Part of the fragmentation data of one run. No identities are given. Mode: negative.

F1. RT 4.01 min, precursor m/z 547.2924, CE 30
m/e | rel_int
---: | ---:
60.812 | 4
547.293 | 100

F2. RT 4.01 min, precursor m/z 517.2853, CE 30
m/e | rel_int
---: | ---:
516.286 | 48
517.082 | 1
517.123 | 1
517.286 | 100
517.490 | 1

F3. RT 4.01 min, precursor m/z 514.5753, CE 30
m/e | rel_int
---: | ---:
514.081 | 1
514.282 | 100
514.443 | 1
514.484 | 1

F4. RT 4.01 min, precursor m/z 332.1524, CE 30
m/e | rel_int
---: | ---:
80.965 | 2
250.152 | 1
251.165 | 1
332.153 | 100

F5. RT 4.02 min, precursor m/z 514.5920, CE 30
m/e | rel_int
---: | ---:
57.144 | 100

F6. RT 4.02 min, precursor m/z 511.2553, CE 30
m/e | rel_int
---: | ---:
56.916 | 4
56.920 | 27
128.072 | 1
511.255 | 100

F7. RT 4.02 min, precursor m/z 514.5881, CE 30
m/e | rel_int
---: | ---:
514.080 | 1
514.283 | 100
514.443 | 1
514.483 | 1

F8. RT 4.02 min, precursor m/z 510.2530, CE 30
m/e | rel_int
---: | ---:
56.696 | 4
510.251 | 100

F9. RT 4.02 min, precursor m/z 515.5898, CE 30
m/e | rel_int
---: | ---:
514.283 | 1
515.086 | 1
515.286 | 100
515.490 | 1

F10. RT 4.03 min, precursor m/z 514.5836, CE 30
m/e | rel_int
---: | ---:
57.144 | 100

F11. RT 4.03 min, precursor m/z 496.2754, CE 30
m/e | rel_int
---: | ---:
52.932 | 1
106.845 | 1
152.996 | 1
284.154 | 1
460.533 | 1
496.273 | 100

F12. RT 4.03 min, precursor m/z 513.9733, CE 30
m/e | rel_int
---: | ---:
57.144 | 100

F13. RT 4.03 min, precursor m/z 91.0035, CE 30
m/e | rel_int
---: | ---:
44.998 | 100

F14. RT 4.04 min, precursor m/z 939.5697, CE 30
m/e | rel_int
---: | ---:
512.269 | 4
513.271 | 4
514.283 | 100
515.286 | 60
516.284 | 6

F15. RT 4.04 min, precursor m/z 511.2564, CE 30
m/e | rel_int
---: | ---:
56.919 | 100
128.072 | 6
511.257 | 70

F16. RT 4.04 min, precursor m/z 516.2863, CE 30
m/e | rel_int
---: | ---:
57.366 | 3
57.477 | 9
516.286 | 100

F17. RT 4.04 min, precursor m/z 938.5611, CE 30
m/e | rel_int
---: | ---:
512.268 | 8
513.272 | 10
514.282 | 100
515.286 | 10

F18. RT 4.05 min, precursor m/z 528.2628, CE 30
m/e | rel_int
---: | ---:
122.976 | 1
528.260 | 100

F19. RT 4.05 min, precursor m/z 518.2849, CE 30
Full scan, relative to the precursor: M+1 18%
m/e | rel_int
---: | ---:
517.286 | 33
518.081 | 1
518.287 | 100
518.492 | 1

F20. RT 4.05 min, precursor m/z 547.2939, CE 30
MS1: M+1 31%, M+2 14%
m/e | rel_int
---: | ---:
60.812 | 4
547.293 | 100

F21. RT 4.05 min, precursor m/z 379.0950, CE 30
m/e | rel_int
---: | ---:
80.965 | 11
253.134 | 100

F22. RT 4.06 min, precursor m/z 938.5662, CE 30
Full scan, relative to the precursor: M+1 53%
m/e | rel_int
---: | ---:
512.268 | 9
513.271 | 10
514.282 | 100
515.286 | 9

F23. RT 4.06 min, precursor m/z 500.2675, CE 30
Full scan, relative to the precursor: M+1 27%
m/e | rel_int
---: | ---:
80.965 | 1
500.268 | 100

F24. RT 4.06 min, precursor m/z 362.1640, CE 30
m/e | rel_int
---: | ---:
124.007 | 1
362.163 | 100

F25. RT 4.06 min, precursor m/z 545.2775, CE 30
m/e | rel_int
---: | ---:
96.960 | 2
527.258 | 1
528.262 | 1
545.275 | 100

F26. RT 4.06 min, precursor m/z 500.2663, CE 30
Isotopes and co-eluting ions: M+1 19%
m/e | rel_int
---: | ---:
80.965 | 1
500.268 | 100

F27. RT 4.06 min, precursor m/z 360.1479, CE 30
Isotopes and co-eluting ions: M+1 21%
m/e | rel_int
---: | ---:
79.957 | 1
124.007 | 2
192.033 | 1
205.041 | 2
316.157 | 1
360.147 | 100

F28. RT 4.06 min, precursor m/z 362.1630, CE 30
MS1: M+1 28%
m/e | rel_int
---: | ---:
124.007 | 1
362.163 | 100

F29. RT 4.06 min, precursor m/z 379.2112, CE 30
m/e | rel_int
---: | ---:
80.965 | 9
253.134 | 75
254.138 | 4
379.211 | 100

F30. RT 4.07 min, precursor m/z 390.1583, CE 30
m/e | rel_int
---: | ---:
124.007 | 100
390.156 | 77

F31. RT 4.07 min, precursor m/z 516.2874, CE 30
m/e | rel_int
---: | ---:
515.286 | 21
516.084 | 1
516.284 | 100
516.488 | 1

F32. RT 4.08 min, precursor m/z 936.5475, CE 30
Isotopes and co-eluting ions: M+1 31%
m/e | rel_int
---: | ---:
512.268 | 79
513.271 | 18
514.280 | 100
515.285 | 7

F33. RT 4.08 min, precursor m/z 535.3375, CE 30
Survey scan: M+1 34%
m/e | rel_int
---: | ---:
127.051 | 4
145.062 | 6
145.098 | 4
473.336 | 2
491.347 | 1
517.328 | 3
535.344 | 100

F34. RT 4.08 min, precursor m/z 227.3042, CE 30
m/e | rel_int
---: | ---:
68.950 | 8
79.957 | 54
80.965 | 34
99.988 | 7
121.884 | 7
139.113 | 8
181.071 | 17
188.031 | 100

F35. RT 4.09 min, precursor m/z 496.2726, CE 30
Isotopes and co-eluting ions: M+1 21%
m/e | rel_int
---: | ---:
495.332 | 1
496.080 | 1
496.271 | 100
496.464 | 1

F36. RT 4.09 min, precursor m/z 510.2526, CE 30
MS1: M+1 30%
m/e | rel_int
---: | ---:
56.696 | 4
510.251 | 100

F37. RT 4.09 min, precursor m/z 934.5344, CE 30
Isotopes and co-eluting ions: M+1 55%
m/e | rel_int
---: | ---:
512.267 | 100
513.271 | 6

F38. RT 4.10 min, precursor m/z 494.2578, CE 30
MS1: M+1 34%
m/e | rel_int
---: | ---:
54.918 | 95
54.924 | 20
104.035 | 23
432.313 | 14
435.140 | 10
464.301 | 100

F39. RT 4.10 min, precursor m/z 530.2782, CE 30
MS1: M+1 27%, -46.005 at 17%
m/e | rel_int
---: | ---:
58.921 | 4
530.277 | 100

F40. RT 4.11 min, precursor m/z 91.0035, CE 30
m/e | rel_int
---: | ---:
44.998 | 100

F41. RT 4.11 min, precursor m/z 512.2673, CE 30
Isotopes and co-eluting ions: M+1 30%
m/e | rel_int
---: | ---:
56.916 | 1
56.920 | 4
512.267 | 100

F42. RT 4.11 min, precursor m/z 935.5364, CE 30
m/e | rel_int
---: | ---:
137.024 | 6
512.268 | 100
513.271 | 41
514.281 | 13

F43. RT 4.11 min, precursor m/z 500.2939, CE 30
m/e | rel_int
---: | ---:
55.589 | 3
500.288 | 100

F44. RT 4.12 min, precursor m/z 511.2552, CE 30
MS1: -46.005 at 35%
m/e | rel_int
---: | ---:
56.919 | 100
128.072 | 6
511.256 | 65

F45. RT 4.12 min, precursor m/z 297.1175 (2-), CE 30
m/e | rel_int
---: | ---:
96.960 | 9
297.119 | 100
496.272 | 9
497.281 | 3

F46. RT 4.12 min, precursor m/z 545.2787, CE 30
m/e | rel_int
---: | ---:
96.960 | 2
296.111 | 1
297.118 | 1
545.277 | 100

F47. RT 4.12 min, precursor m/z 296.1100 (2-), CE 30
m/e | rel_int
---: | ---:
79.957 | 3
80.965 | 3
96.960 | 27
296.111 | 100
494.258 | 18
495.262 | 6
496.272 | 14

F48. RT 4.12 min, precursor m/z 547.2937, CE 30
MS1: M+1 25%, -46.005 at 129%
m/e | rel_int
---: | ---:
60.811 | 4
297.119 | 1
547.291 | 100

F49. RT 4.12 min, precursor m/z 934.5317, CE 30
m/e | rel_int
---: | ---:
137.024 | 4
510.251 | 4
512.268 | 100
513.271 | 7
514.282 | 10

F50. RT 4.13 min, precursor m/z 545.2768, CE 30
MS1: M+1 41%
m/e | rel_int
---: | ---:
80.965 | 1
96.960 | 2
296.111 | 1
297.118 | 1
545.277 | 100

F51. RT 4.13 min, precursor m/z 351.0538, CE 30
m/e | rel_int
---: | ---:
271.061 | 8
271.098 | 7
271.134 | 2
313.107 | 2
336.030 | 7
351.054 | 100

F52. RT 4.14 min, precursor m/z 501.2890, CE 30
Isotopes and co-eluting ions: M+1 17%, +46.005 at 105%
m/e | rel_int
---: | ---:
80.965 | 1
501.289 | 100

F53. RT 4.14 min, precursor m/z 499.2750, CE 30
m/e | rel_int
---: | ---:
80.965 | 100

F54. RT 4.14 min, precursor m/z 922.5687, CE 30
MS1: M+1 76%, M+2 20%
m/e | rel_int
---: | ---:
497.276 | 5
498.287 | 100
499.288 | 8

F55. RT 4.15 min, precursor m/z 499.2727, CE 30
m/e | rel_int
---: | ---:
80.965 | 100

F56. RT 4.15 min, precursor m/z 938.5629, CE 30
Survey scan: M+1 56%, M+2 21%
m/e | rel_int
---: | ---:
513.271 | 6
514.282 | 100
515.286 | 57

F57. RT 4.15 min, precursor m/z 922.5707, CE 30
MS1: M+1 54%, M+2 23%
m/e | rel_int
---: | ---:
497.275 | 5
498.288 | 100
499.288 | 9

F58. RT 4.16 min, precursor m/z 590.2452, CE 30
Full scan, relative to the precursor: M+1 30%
m/e | rel_int
---: | ---:
80.965 | 2
112.937 | 3
432.311 | 6
458.288 | 1
464.283 | 12
465.285 | 1
476.297 | 1
490.265 | 1
508.270 | 1
510.290 | 8
526.284 | 6
590.241 | 100

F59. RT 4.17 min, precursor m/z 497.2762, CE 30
m/e | rel_int
---: | ---:
404.276 | 1
405.280 | 1
497.275 | 100

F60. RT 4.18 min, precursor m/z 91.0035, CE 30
m/e | rel_int
---: | ---:
44.998 | 100

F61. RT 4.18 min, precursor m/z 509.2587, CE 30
m/e | rel_int
---: | ---:
297.118 | 100
464.300 | 6
465.304 | 5

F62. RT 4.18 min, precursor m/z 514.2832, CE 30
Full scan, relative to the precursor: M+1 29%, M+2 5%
m/e | rel_int
---: | ---:
513.272 | 2
514.081 | 1
514.282 | 100
514.443 | 1
514.484 | 1

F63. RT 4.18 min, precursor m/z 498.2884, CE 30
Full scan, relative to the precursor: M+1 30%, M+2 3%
m/e | rel_int
---: | ---:
55.366 | 4
498.288 | 100

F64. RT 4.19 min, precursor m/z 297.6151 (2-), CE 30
m/e | rel_int
---: | ---:
96.960 | 9
98.956 | 1
297.616 | 100
496.272 | 2
497.277 | 7
498.274 | 2

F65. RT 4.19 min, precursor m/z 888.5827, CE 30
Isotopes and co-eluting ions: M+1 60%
m/e | rel_int
---: | ---:
464.300 | 100
465.304 | 7

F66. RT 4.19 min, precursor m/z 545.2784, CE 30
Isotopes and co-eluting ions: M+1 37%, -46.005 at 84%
m/e | rel_int
---: | ---:
96.960 | 2
297.119 | 3
465.303 | 1
515.269 | 1
545.277 | 100

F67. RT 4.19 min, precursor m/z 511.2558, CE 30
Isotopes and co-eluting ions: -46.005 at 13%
m/e | rel_int
---: | ---:
56.920 | 39
128.072 | 2
298.118 | 2
317.177 | 2
465.324 | 2
511.255 | 100

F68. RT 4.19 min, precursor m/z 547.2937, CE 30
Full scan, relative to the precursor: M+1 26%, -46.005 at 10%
m/e | rel_int
---: | ---:
546.277 | 1
547.067 | 1
547.292 | 100
547.517 | 1

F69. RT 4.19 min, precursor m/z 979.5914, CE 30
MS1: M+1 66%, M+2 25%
m/e | rel_int
---: | ---:
512.268 | 7
513.271 | 9
514.282 | 100
515.285 | 5

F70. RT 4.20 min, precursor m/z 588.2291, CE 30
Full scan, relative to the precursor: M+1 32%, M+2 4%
m/e | rel_int
---: | ---:
80.965 | 1
112.937 | 4
430.295 | 8
456.274 | 1
462.267 | 16
463.269 | 1
474.286 | 1
506.257 | 2
508.272 | 14
509.281 | 1
510.253 | 1
524.267 | 3
588.228 | 100

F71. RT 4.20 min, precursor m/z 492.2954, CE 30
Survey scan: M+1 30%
m/e | rel_int
---: | ---:
74.025 | 1
104.035 | 4
430.295 | 4
462.285 | 25
463.288 | 1
474.287 | 1
492.299 | 100

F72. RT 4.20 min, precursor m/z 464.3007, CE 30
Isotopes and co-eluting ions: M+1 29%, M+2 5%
m/e | rel_int
---: | ---:
74.025 | 7
464.300 | 100

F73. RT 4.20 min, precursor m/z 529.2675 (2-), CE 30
m/e | rel_int
---: | ---:
296.616 | 100
297.118 | 24
529.274 | 82

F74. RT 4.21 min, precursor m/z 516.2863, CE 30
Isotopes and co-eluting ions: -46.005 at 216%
m/e | rel_int
---: | ---:
79.958 | 1
80.965 | 2
96.960 | 1
170.817 | 1
239.037 | 1
297.117 | 2
305.122 | 5
407.278 | 2
455.274 | 2
469.289 | 3
473.295 | 2
481.317 | 16
499.281 | 1
516.285 | 100

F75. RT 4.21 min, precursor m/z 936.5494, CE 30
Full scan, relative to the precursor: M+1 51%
m/e | rel_int
---: | ---:
512.267 | 100
513.271 | 8
514.282 | 23

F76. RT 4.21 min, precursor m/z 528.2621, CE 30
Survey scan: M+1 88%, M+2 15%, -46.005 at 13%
m/e | rel_int
---: | ---:
61.988 | 2
80.965 | 1
96.960 | 1
296.111 | 1
297.119 | 1
492.297 | 2
528.263 | 100

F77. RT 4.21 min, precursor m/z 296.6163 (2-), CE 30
m/e | rel_int
---: | ---:
96.960 | 36
296.616 | 100
298.117 | 98
496.272 | 13
497.275 | 26
498.278 | 7

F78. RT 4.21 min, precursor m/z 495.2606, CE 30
m/e | rel_int
---: | ---:
55.030 | 4
404.286 | 1
405.279 | 1
464.297 | 1
465.300 | 1
495.258 | 100

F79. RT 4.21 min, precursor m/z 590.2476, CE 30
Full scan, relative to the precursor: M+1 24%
m/e | rel_int
---: | ---:
80.965 | 1
96.960 | 1
112.937 | 3
430.295 | 1
432.310 | 4
462.268 | 1
463.270 | 1
464.281 | 10
476.299 | 1
508.271 | 2
510.285 | 7
512.255 | 1
526.282 | 4
590.241 | 100

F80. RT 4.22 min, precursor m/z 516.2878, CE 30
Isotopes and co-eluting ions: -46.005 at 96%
m/e | rel_int
---: | ---:
515.286 | 14
516.081 | 1
516.122 | 1
516.283 | 100
516.488 | 1

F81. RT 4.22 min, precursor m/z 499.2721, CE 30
m/e | rel_int
---: | ---:
498.288 | 13
499.096 | 1
499.289 | 100
499.445 | 1
499.482 | 1

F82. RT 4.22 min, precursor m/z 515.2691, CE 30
m/e | rel_int
---: | ---:
514.283 | 35
515.083 | 1
515.123 | 1
515.285 | 100
515.443 | 1
515.488 | 1

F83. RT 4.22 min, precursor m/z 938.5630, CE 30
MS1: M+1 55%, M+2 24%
m/e | rel_int
---: | ---:
514.282 | 100
515.286 | 9

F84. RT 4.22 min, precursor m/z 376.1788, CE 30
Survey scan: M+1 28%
m/e | rel_int
---: | ---:
297.112 | 62
376.179 | 100

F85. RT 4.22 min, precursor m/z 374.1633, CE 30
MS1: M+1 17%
m/e | rel_int
---: | ---:
79.957 | 2
80.966 | 1
124.007 | 1
205.041 | 3
374.163 | 100

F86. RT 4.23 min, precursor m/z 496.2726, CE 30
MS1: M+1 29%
m/e | rel_int
---: | ---:
496.082 | 1
496.119 | 1
496.272 | 100
496.464 | 1

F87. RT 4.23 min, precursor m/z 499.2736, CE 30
m/e | rel_int
---: | ---:
498.288 | 14
499.096 | 1
499.290 | 100
499.445 | 1
499.483 | 1

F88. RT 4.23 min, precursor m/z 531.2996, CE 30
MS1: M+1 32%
m/e | rel_int
---: | ---:
59.030 | 1
59.034 | 4
122.976 | 1
298.116 | 1
531.297 | 100

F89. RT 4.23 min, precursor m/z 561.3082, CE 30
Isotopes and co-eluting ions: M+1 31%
m/e | rel_int
---: | ---:
80.965 | 2
96.960 | 1
171.006 | 1
561.306 | 100

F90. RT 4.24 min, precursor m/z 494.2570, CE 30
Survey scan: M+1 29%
m/e | rel_int
---: | ---:
54.915 | 1
54.918 | 4
494.256 | 100

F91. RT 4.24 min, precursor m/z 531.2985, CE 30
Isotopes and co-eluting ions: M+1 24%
m/e | rel_int
---: | ---:
59.030 | 1
59.034 | 4
122.976 | 1
298.117 | 1
531.298 | 100

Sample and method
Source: Mus musculus
Mass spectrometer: Thermo Orbitrap Exploris 120
Sample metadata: treatment: saline control (gavage); dose: 0 mg/kg; strain: C57BL/6J; extract: 80% methanol-water; time: 8 weeks; material: ileal contents
Title: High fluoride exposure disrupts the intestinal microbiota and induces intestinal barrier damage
